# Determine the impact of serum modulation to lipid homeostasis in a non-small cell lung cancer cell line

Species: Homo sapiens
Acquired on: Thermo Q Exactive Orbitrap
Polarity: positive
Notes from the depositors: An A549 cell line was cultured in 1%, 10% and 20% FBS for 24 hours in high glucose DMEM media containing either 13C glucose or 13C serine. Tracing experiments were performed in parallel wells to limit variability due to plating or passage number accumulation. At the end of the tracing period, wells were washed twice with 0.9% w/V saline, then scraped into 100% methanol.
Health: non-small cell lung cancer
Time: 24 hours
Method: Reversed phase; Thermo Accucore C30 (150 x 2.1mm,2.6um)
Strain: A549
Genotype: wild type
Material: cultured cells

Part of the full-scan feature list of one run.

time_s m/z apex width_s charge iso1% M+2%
1099 816.588 7.3e5 5 1 39 -
1099 740.556 5.2e5 9 - - -
1099 603.533 1.3e5 5 - - -
1099 261.087 1.3e5 3 - - -
1100 956.847 7.4e5 5 1 61 -
1100 792.551 1.4e5 3 - - -
1100 613.537 1.4e5 6 - - -
1101 725.596 9.7e5 9 1 61 98
1101 845.642 9.2e5 10 1 51 77
1101 939.819 4.6e5 6 1 94 -
1101 779.567 3.9e5 7 - - -
1101 833.240 2.3e5 31 - - -
1101 941.682 2.1e5 5 - - -
1101 1072.306 1.2e5 7 - - -
1101 729.610 8.7e5 11 1 47 -
1101 849.657 5.7e5 9 1 57 54
1101 856.581 4.2e5 5 1 66 -
1101 984.255 2.5e5 9 - - -
1101 832.238 2.4e5 39 - - -
1102 429.087 5.3e5 8 - - -
1102 651.143 3.1e5 11 - - -
1102 698.358 1.3e5 21 - - -
1102 756.549 1.0e6 5 - - -
1102 759.561 6.3e5 6 - - -
1103 800.625 3.7e5 5 - - -
1103 982.255 3.4e5 9 - - -
1103 521.511 3.1e5 6 - - -
1103 544.538 2.7e5 7 - - -
1103 707.577 2.4e5 4 - - -
1103 712.338 1.7e5 22 - - -
1103 542.531 1.6e5 5 - - -
1103 783.599 1.6e5 5 - - -
1103 548.552 2.8e5 6 - - -
1103 528.534 2.4e5 7 - - -
1103 1147.887 2.4e5 5 - - -
1103 545.542 2.3e5 2 - - -
1103 690.197 2.2e5 10 - - -
1103 1143.875 1.9e5 5 - - -
1103 401.074 1.6e5 9 - - -
1104 739.630 7.8e5 5 - - -
1104 777.090 5.9e5 10 - - -
1104 1160.891 3.7e5 7 - - -
1104 730.536 3.0e5 5 - - -
1104 546.545 2.9e5 6 1 50 -
1104 805.560 2.6e5 2 - - -
1104 1145.379 2.3e5 5 1 96 -
1104 850.552 2.1e5 5 - - -
1105 520.507 1.1e6 5 - - -
1105 703.535 9.5e5 7 1 35 22
1105 787.671 5.2e5 4 - - -
1105 1152.867 3.7e5 9 2 116 -
1105 760.075 2.4e5 4 - - -
1105 359.027 2.0e5 7 - - -
1105 220.840 1.6e5 4 - - -
1105 801.549 7.1e5 15 - - -
1105 778.095 5.1e5 9 - - -
1105 780.100 3.4e5 6 - - -
1105 1147.388 2.9e5 5 - - -
1105 800.543 2.8e5 6 - - -
1105 869.652 2.7e5 5 - - -
1105 652.144 2.0e5 8 - - -
1105 754.595 1.7e5 5 - - -
1106 793.600 1.1e6 11 - - -
1106 773.077 8.2e5 5 1 50 67
1106 847.652 5.5e5 5 - - -
1106 218.509 3.1e5 10 - - -
1106 526.528 1.6e5 6 - - -
1106 614.180 1.4e5 3 - - -
1106 798.538 9.1e5 15 - - -
1106 759.656 7.8e5 5 - - -
1106 776.086 5.0e5 10 - - -
1106 1159.892 4.9e5 6 - - -
1106 1156.880 4.5e5 8 2 127 -
1106 220.838 4.0e5 10 - - -
1106 809.633 3.0e5 10 - - -
1106 1173.900 2.5e5 5 - - -
1106 1145.878 2.3e5 6 - - -
1106 217.745 1.7e5 6 - - -
1106 218.512 1.6e5 7 - - -
1107 752.560 5.0e5 6 - - -
1107 779.096 3.6e5 7 - - -
1107 220.056 1.9e5 9 - - -
1107 665.582 1.3e5 6 - - -
1107 214.001 1.2e5 3 - - -
1107 1153.868 4.0e5 8 2 111 -
1107 1164.361 3.3e5 2 - - -
1107 790.099 2.3e5 7 - - -
1107 998.681 1.5e5 5 - - -
1108 755.568 7.6e5 6 1 45 28
1108 1156.380 5.5e5 6 - - -
1108 799.582 5.2e5 3 - - -
1108 1166.875 4.0e5 6 2 112 -
1108 1172.396 3.1e5 8 2 72 -
1109 1178.373 2.6e5 5 - - -
1109 1179.881 2.6e5 7 - - -
1109 799.543 5.1e5 14 - - -
1109 1159.389 5.0e5 4 1 79 91
1109 787.087 4.9e5 7 - - -
1109 802.552 4.4e5 16 - - -
1109 772.073 4.1e5 7 - - -
